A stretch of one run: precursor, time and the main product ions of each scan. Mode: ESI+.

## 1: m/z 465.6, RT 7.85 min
465.6:100 465.6:45 431.6:35 449.6:33 89.1:28 465.6:25 93.2:18 117.2:18 119.2:16 105.2:15 449.6:14 417.6:14 71.1:14 465.7:14

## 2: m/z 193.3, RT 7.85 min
147.3:100 193.3:66 105.2:35 135.2:28 119.2:27 91.1:22 149.2:21 175.3:20 109.2:16 165.3:16 133.2:13 131.2:12 107.2:11 81.2:10

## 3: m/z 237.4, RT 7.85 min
237.4:100 159.3:25 177.3:25 163.2:19 135.2:18 237.3:18 219.4:16 181.3:15 149.2:15 177.3:14 93.2:13 173.5:13 107.2:11 191.3:10

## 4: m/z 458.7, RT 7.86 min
423.6:100 409.6:76 441.6:60 391.5:59 363.5:54 423.6:40 345.5:39 331.4:36 395.6:34 349.5:32 405.6:32 377.5:28 381.5:28 391.6:27

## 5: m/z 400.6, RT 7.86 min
365.5:100 383.6:65 351.5:62 333.5:58 400.6:57 305.4:52 287.4:51 337.5:41 319.5:37 351.5:37 323.4:35 273.4:34 383.5:33 347.5:30

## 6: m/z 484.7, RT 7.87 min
449.6:100 467.7:73 435.6:67 417.6:57 389.5:46 449.7:45 431.6:42 371.5:38 403.6:34 435.6:32 431.6:32 449.6:31 484.7:31 421.6:29

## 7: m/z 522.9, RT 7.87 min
522.9:100 110.2:22 504.8:14 434.8:13 487.7:8 505.8:7 505.7:7 416.7:6 173.5:6 435.8:5 522.8:4 487.7:4 486.8:4 459.7:3

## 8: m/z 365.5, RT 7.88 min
351.5:100 336.5:73 333.5:69 327.4:69 351.5:65 289.4:63 333.5:62 305.4:57 215.3:53 289.4:52 273.4:51 229.3:49 201.3:46 245.4:45

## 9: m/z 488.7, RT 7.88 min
453.6:100 421.6:92 439.6:90 393.5:74 453.7:58 361.5:56 173.5:51 375.5:51 488.8:48 435.6:44 379.5:43 403.5:42 407.5:42 315.4:41

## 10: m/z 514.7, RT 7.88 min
215.3:100 479.7:57 465.6:39 419.6:38 447.6:37 479.6:34 480.7:33 479.7:30 461.6:30 497.7:29 465.6:29 401.6:28 429.6:28 173.5:27

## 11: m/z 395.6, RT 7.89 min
361.5:100 379.6:99 379.5:63 203.3:54 361.5:52 317.5:49 257.4:44 395.5:43 333.5:40 347.5:39 395.6:39 363.5:37 364.5:37 285.4:37

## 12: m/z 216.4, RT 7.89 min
184.3:100 121.2:42 139.2:38 166.3:25 138.2:24 69.1:22 93.2:15 138.3:14 97.2:14 81.2:14 156.3:10 95.2:10 149.2:9 55.1:9

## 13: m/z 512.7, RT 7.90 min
480.7:100 477.7:54 477.6:52 463.6:41 495.7:38 445.6:36 495.7:32 481.7:31 417.6:31 459.7:30 399.5:26 463.7:26 173.5:24 399.6:24

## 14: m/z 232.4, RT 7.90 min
165.3:100 137.2:52 197.3:48 169.3:18 123.2:16 183.3:14 215.3:13 119.2:10 109.2:10 95.2:8 232.3:6 201.3:6 147.2:5

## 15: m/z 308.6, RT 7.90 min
308.6:100 69.1:72 240.4:50 231.3:47 249.4:46 59.1:42 277.4:41 308.5:40 203.3:39 189.3:37 248.4:37 104.2:33 291.4:33 263.4:33

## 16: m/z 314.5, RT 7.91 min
314.5:100 149.2:77 265.4:71 279.4:69 237.3:62 219.3:61 297.4:61 251.4:55 279.4:53 191.3:48 177.3:44 314.6:42 247.3:39 223.3:38

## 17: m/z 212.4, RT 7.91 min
212.4:100 166.3:66 83.2:47 69.1:47 149.3:46 81.2:36 93.2:29 107.2:26 55.1:22 67.1:18 57.1:16 97.2:14 184.4:14 95.2:14

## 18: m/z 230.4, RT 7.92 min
212.4:100 166.3:33 149.3:26 83.2:24 194.3:21 93.2:19 69.1:18 111.2:12 167.3:12 81.2:12 184.4:11 97.2:10 172.3:10 55.1:10

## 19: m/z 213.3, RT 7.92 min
135.2:100 107.2:54 93.2:44 153.2:44 181.3:38 57.1:30 163.2:24 213.4:24 67.1:23 79.1:22 163.3:21 213.3:20 97.2:19 81.2:19

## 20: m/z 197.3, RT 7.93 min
123.2:100 137.2:71 165.3:58 197.3:19 119.2:13 95.2:8 67.1:7 109.2:7 93.2:6 147.2:6 105.2:5 91.1:4

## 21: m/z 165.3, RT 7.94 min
137.2:100 165.3:26 67.1:17 109.2:12 119.2:7 81.2:7 95.2:7 93.2:4

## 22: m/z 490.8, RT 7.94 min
490.8:100 110.2:43 472.8:27 473.8:9 416.7:8 111.2:3 462.8:2 417.7:2 454.7:2 441.6:2 490.7:2

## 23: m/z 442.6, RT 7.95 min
409.6:100 395.5:95 409.6:85 349.5:73 377.5:66 427.6:65 377.5:47 381.5:45 367.5:43 391.6:41 317.4:40 363.5:39 335.4:37 289.4:36

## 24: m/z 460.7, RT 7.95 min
460.7:100 406.7:55 424.7:23 254.5:13 407.7:13 98.2:9 393.5:7 425.6:7 155.2:6 411.6:5 392.7:5 425.6:5 199.3:5 425.7:5

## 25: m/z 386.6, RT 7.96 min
351.5:100 337.5:91 291.4:86 369.5:70 319.4:64 309.4:55 323.5:52 351.5:49 231.3:48 277.4:46 259.4:42 273.4:41 386.7:40 245.4:37

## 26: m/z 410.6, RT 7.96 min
410.6:100 393.5:28 375.5:19 375.6:15 361.5:15 410.6:14 393.6:14 347.5:13 333.5:13 315.4:13 329.5:10 287.4:9 301.4:7 379.5:7

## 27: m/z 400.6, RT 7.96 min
365.5:100 383.5:80 305.4:60 351.5:60 333.5:54 383.5:38 347.5:36 400.6:36 337.5:35 351.5:34 319.5:34 287.4:33 273.4:33 323.5:31

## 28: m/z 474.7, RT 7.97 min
409.6:100 459.7:84 173.5:83 349.5:65 441.6:62 363.5:56 381.5:54 395.5:52 331.4:51 459.6:51 303.4:49 167.2:47 377.5:44 423.6:44

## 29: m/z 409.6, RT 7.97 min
409.6:100 393.5:34 375.5:24 409.6:24 375.6:22 393.6:18 347.5:15 409.6:14 361.5:14 315.4:14 331.5:12 359.5:12 392.6:12 333.5:11

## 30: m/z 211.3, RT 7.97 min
95.1:100 179.3:45 137.2:43 151.3:25 119.2:19 133.2:15 91.1:13 93.2:12 97.2:11 161.3:9 105.2:9 71.1:9 79.1:9 135.2:8

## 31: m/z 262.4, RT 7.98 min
155.2:100 213.3:47 167.3:26 109.2:22 195.3:18 163.2:12 111.2:11 153.2:10 171.3:9 127.2:9 227.4:8 93.2:7 135.2:5 107.2:5

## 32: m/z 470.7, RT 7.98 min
437.6:100 423.6:70 405.6:69 455.6:52 419.6:51 377.5:49 359.5:44 345.5:41 437.6:38 387.5:36 391.6:35 423.5:32 377.5:32 437.6:31

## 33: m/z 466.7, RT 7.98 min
433.6:100 451.6:78 451.6:56 419.6:52 401.6:47 419.5:46 415.6:46 373.5:43 433.6:40 355.5:38 387.6:38 391.6:34 391.5:31 373.5:30

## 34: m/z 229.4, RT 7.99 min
179.3:100 133.2:92 151.3:87 93.2:69 99.1:41 91.1:30 95.1:25 137.2:20 119.2:16 107.2:16 105.2:12 71.1:11 169.3:11 111.2:11

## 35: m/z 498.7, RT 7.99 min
463.7:100 481.7:66 431.6:52 449.6:50 449.6:45 463.6:44 445.6:44 481.6:40 403.6:35 431.6:33 403.5:32 413.6:32 385.5:31 417.6:30

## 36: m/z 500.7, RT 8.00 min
465.6:100 465.7:87 433.6:67 451.6:66 483.7:65 405.6:62 433.6:55 447.6:49 447.6:42 466.6:42 373.5:40 451.6:39 391.5:38 423.6:37

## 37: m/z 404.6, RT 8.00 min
337.5:100 404.7:99 355.5:75 369.5:69 309.4:66 404.6:65 327.5:61 277.4:61 295.4:54 235.3:52 291.4:45 231.3:45 323.4:45 217.3:45

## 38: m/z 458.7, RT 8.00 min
423.6:100 409.6:91 391.5:70 441.6:65 363.5:59 423.6:51 349.5:42 331.4:40 345.5:36 381.5:36 395.6:35 377.5:33 377.5:33 391.6:31

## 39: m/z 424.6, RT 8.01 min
407.6:100 389.5:85 375.5:54 424.6:48 329.5:44 361.5:39 357.5:35 347.5:29 424.6:29 389.6:29 343.5:28 393.5:25 407.5:25 301.4:24

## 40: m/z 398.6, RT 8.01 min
381.5:100 363.5:92 349.5:79 303.4:73 363.5:62 321.5:57 335.5:56 331.4:48 289.4:45 381.6:43 317.5:42 275.4:42 243.3:39 331.5:39

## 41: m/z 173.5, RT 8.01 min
71.1:100 113.2:53 95.2:28 173.3:14 173.3:12 127.2:8 131.2:8 81.1:7 145.2:7 173.5:7 141.2:6 67.1:6 173.3:5 72.1:5

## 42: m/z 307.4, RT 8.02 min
217.3:100 289.4:38 307.4:28 307.5:20 247.4:13 247.3:12 289.4:12 187.3:11 173.3:10 229.3:9 229.3:8 275.4:8 215.3:7 201.3:7

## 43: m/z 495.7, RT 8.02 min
461.6:100 479.7:89 429.6:49 447.6:49 443.6:47 495.7:42 461.7:42 401.6:38 478.7:37 415.6:36 479.6:36 277.2:35 433.6:34 461.6:32

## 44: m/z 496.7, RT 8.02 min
461.6:100 479.7:97 461.7:71 447.6:68 401.6:59 479.7:52 443.6:47 429.6:47 496.7:45 462.6:43 433.6:41 429.6:36 415.6:35 443.6:35

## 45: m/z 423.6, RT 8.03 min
407.6:100 389.5:99 423.6:70 375.5:53 329.5:47 361.5:44 345.5:42 343.5:35 357.5:34 389.6:32 347.5:31 345.5:29 299.4:29 331.4:29

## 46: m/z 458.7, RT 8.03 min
423.6:100 409.6:81 391.5:77 363.5:73 423.6:57 441.6:55 345.5:42 381.5:42 405.6:41 377.5:38 391.6:38 331.4:38 349.5:38 405.6:37

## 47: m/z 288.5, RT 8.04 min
239.4:100 193.3:71 221.3:59 133.2:42 175.3:37 203.3:34 157.3:18 271.4:16 137.2:16 111.2:9 161.3:7 179.3:6 147.3:6 131.2:6

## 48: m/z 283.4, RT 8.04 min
181.3:100 223.4:86 265.4:59 107.2:54 113.2:52 205.3:51 225.3:47 283.4:44 181.3:39 207.3:36 163.3:35 123.2:33 111.2:30 111.2:28

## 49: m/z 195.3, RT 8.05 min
135.3:100 195.3:87 177.3:75 119.2:66 93.2:52 107.2:41 121.2:39 133.2:32 121.2:31 159.3:31 137.2:30 135.2:29 81.2:28 79.1:25

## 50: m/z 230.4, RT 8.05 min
114.2:100 195.3:37 199.1:28 146.3:18 177.3:14 69.1:9 135.3:9 213.4:7 57.1:6 119.2:5 149.3:5 159.3:5 85.1:4 129.2:4

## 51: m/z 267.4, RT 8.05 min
111.2:100 207.3:100 209.3:75 147.2:67 175.2:67 267.4:66 109.2:60 189.3:57 235.3:55 249.4:52 119.2:52 189.3:51 165.3:51 193.3:49

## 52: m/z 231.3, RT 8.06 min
199.1:100 173.5:37 114.2:34 139.2:33 115.2:32 231.4:29 231.3:27 93.2:25 61.1:24 196.3:21 231.4:20 171.3:18 167.2:17 157.2:16

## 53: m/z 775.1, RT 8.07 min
173.5:100 775.1:25 740.0:13 723.4:10 405.6:9 404.0:9 553.0:9 380.3:8 340.5:8 219.4:8 198.1:7 215.6:7 209.6:6 109.0:6

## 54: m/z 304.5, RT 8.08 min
237.3:100 177.3:32 195.3:24 163.2:24 223.3:15 205.3:15 181.3:14 121.2:13 269.4:12 149.2:8 255.4:6 209.3:6 238.4:6 193.3:5

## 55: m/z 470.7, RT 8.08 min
435.6:100 435.6:90 421.6:79 453.6:77 403.5:66 375.5:63 453.7:47 389.5:42 357.5:42 407.6:41 403.6:40 417.6:40 343.5:38 393.5:37

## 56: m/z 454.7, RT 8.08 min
437.6:100 419.6:99 405.6:69 387.5:58 419.6:54 359.5:54 454.7:45 391.6:41 377.5:41 401.6:40 327.4:36 345.5:35 341.5:34 373.5:34

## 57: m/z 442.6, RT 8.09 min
407.6:100 425.6:89 393.5:83 375.5:66 347.5:49 329.5:36 389.5:36 365.5:36 379.6:34 333.5:32 315.4:28 425.6:28 393.5:28 442.6:27

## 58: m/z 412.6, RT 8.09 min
377.5:100 395.6:92 363.5:80 345.5:55 317.5:53 412.7:48 349.5:48 331.5:38 412.6:38 335.5:38 395.5:30 303.4:29 285.4:29 289.4:29

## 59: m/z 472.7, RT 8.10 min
437.6:100 423.6:77 405.6:73 455.6:49 377.5:48 419.6:41 345.5:41 359.5:40 387.5:34 363.5:34 437.7:32 423.5:32 437.6:31 391.6:30

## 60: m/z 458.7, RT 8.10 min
423.6:100 409.6:85 391.5:71 363.5:64 441.6:62 423.6:49 331.4:41 345.5:41 405.6:35 377.5:34 349.5:34 381.5:33 391.6:32 395.6:32

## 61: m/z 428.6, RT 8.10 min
393.5:100 411.6:100 379.5:82 361.5:70 393.6:66 333.5:65 351.5:57 365.5:51 301.4:37 319.4:36 411.6:36 315.4:36 347.5:33 361.5:32

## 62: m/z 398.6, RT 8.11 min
381.5:100 363.5:93 349.5:84 363.5:69 303.4:65 335.5:57 321.5:54 381.6:52 331.4:51 275.4:38 289.4:38 345.5:38 331.5:35 257.4:34

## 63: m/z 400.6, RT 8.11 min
365.5:100 383.6:87 351.5:77 305.4:65 333.5:64 337.5:53 287.4:44 245.4:40 383.5:38 291.4:37 347.5:34 319.5:33 351.5:33 323.5:32

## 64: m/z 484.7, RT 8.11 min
449.6:100 435.6:76 467.7:70 417.6:68 389.5:56 431.6:45 449.7:44 357.5:38 484.7:37 431.6:35 403.6:35 407.6:33 371.5:32 450.6:32

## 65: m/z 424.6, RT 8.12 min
407.6:100 424.7:93 389.5:90 424.7:60 375.5:52 424.6:52 329.5:46 347.5:43 361.5:42 357.5:35 424.6:29 393.5:29 315.4:27 389.6:27

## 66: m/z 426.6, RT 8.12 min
391.6:100 409.6:74 377.5:61 409.6:53 391.5:50 331.5:48 359.5:44 377.5:44 426.6:36 349.5:35 345.5:34 426.6:33 373.5:32 313.5:32

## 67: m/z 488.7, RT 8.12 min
488.8:100 110.2:36 421.6:14 453.6:14 439.6:12 393.5:11 453.7:10 421.6:9 435.6:9 361.5:7 375.5:7 403.5:7 435.6:7 389.5:7

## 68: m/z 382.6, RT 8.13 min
367.5:100 349.5:98 367.5:80 349.5:61 335.4:60 305.4:59 335.5:55 289.4:52 317.5:48 303.5:47 307.5:47 321.5:47 333.5:45 245.4:45

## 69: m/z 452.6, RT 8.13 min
435.6:100 435.6:97 417.6:89 417.6:78 403.5:64 452.6:57 452.7:54 403.6:46 357.5:45 375.5:43 420.6:42 357.5:41 389.5:39 371.6:35

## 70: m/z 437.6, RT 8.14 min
403.6:100 421.6:79 437.6:75 421.6:46 357.5:44 375.6:43 420.6:39 359.5:38 343.5:37 419.6:36 389.5:36 403.5:35 405.6:35 437.6:34

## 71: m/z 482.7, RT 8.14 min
447.6:100 447.6:89 465.7:81 465.6:79 433.6:71 429.6:52 415.6:47 387.5:43 482.7:43 433.6:43 415.6:43 405.6:41 369.5:36 401.6:34

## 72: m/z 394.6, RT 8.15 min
377.5:100 359.5:71 394.6:61 345.5:54 317.5:51 299.4:44 331.5:43 95.1:41 271.4:34 359.5:34 377.6:33 363.5:31 285.4:28 257.4:28

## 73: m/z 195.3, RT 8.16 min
137.2:100 121.2:59 195.3:41 177.3:23 93.2:19 109.2:17 119.2:17 107.2:16 149.3:16 135.3:14 111.2:13 85.1:13 67.1:10 81.2:7

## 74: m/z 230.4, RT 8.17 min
195.3:100 137.2:55 177.3:35 121.2:29 149.3:27 109.2:15 213.4:9 156.3:9 119.2:9 111.2:8 107.2:8 230.4:6 135.3:6 93.2:6

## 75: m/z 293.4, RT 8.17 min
293.4:100 233.3:55 215.3:52 173.3:52 187.3:41 275.4:35 261.4:34 293.5:32 159.2:30 201.3:28 219.3:28 205.3:28 233.3:25 145.2:24

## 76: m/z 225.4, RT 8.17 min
225.4:100 197.3:79 57.1:43 121.2:34 161.3:28 81.2:26 125.2:25 95.2:25 93.2:25 107.2:24 119.2:23 105.2:18 67.1:16 179.3:15

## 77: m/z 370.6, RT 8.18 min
353.5:100 335.5:84 321.5:76 293.4:75 275.4:71 307.5:61 303.4:52 261.4:45 215.3:44 338.5:41 370.6:39 233.3:35 335.5:34 321.4:34

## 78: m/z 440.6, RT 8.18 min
423.6:100 405.6:81 391.5:78 405.6:74 363.5:53 423.6:53 440.6:52 377.5:48 345.5:47 373.5:42 387.6:37 391.6:35 373.5:34 440.7:30

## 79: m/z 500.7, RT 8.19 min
465.6:100 465.7:85 433.6:76 451.6:75 405.6:64 433.6:63 447.6:56 483.7:47 451.6:45 391.5:39 173.5:37 387.5:37 415.6:36 483.7:35

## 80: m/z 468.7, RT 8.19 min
433.6:100 451.6:89 419.6:62 401.6:54 451.6:51 468.8:50 373.5:46 415.6:44 433.6:43 419.5:40 405.6:38 433.7:37 468.7:37 391.6:36

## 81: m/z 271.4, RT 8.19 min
221.3:100 175.3:100 193.3:91 203.3:78 133.2:57 123.2:57 239.4:44 111.2:40 161.3:36 179.2:30 107.2:28 235.4:27 207.3:24 157.3:22

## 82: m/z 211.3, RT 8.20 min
137.2:100 195.3:52 109.2:46 121.2:41 149.3:39 177.3:30 107.2:29 93.2:23 135.2:20 111.2:20 67.1:19 135.3:18 83.2:16 139.2:16

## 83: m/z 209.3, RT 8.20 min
149.2:100 209.3:71 209.4:69 93.2:67 149.3:44 107.2:43 121.2:41 97.2:39 191.3:37 135.2:34 133.2:33 131.2:32 163.3:31 177.3:27

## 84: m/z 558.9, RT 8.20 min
558.9:100 148.3:11 173.5:5 523.7:3 523.7:3 491.6:3 491.7:3 463.6:2 510.7:2 173.5:2 541.8:2 509.7:2 558.9:2 505.7:2

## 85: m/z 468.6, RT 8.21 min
433.6:100 451.6:80 419.6:65 401.6:57 451.6:56 433.6:46 419.5:45 415.6:43 373.5:42 468.7:38 405.6:37 391.5:33 468.7:31 387.6:31

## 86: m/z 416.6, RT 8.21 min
367.5:100 381.5:93 321.5:82 349.5:79 399.6:76 289.4:60 339.5:56 307.4:52 303.4:43 381.6:42 261.4:41 335.4:39 353.5:39 349.5:36

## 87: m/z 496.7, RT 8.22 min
461.6:100 479.7:79 461.7:78 447.6:73 429.6:62 479.7:55 401.6:50 443.6:43 496.7:41 443.6:38 173.5:37 462.6:36 433.6:35 415.6:33

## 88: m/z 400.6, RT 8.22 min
353.5:100 367.5:62 307.4:61 335.5:60 325.5:59 367.5:59 293.4:54 353.5:53 339.5:50 163.2:49 335.4:48 289.4:43 247.3:43 275.4:40

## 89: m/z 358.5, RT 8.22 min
358.6:100 263.4:12 323.5:12 341.5:11 291.4:10 309.4:10 358.6:9 281.4:9 203.3:7 231.3:7 295.4:6 245.4:5 249.4:5 173.5:5

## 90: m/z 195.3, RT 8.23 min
119.2:100 137.2:81 113.2:58 165.3:40 91.1:35 179.3:25 57.1:24 123.2:22 95.1:22 147.2:22 79.1:17 151.3:15 109.2:15 93.2:14

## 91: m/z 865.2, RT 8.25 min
173.5:100 173.5:21 434.6:13 418.5:11 831.2:11 684.2:11 291.2:9 274.4:9 228.3:9 308.6:9 238.5:9 159.3:8 170.5:7 128.0:7

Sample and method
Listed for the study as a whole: Synechococcus, environmental samples
MS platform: Orbitrap ID-X
Preparation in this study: Solid-phase extraction (PPL) of marine DOM and algal extracts; LC-MS/MS on Orbitrap ID-X, positive mode, data-dependent MS2.
Run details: method: Orbitrap ID-X, positive mode, MS2; extract: PPL solid-phase extraction; material: marine dissolved organic matter
Dataset: DOM Interlab-LCMS 2021 - lab13
Tags: DOM, Interlab study
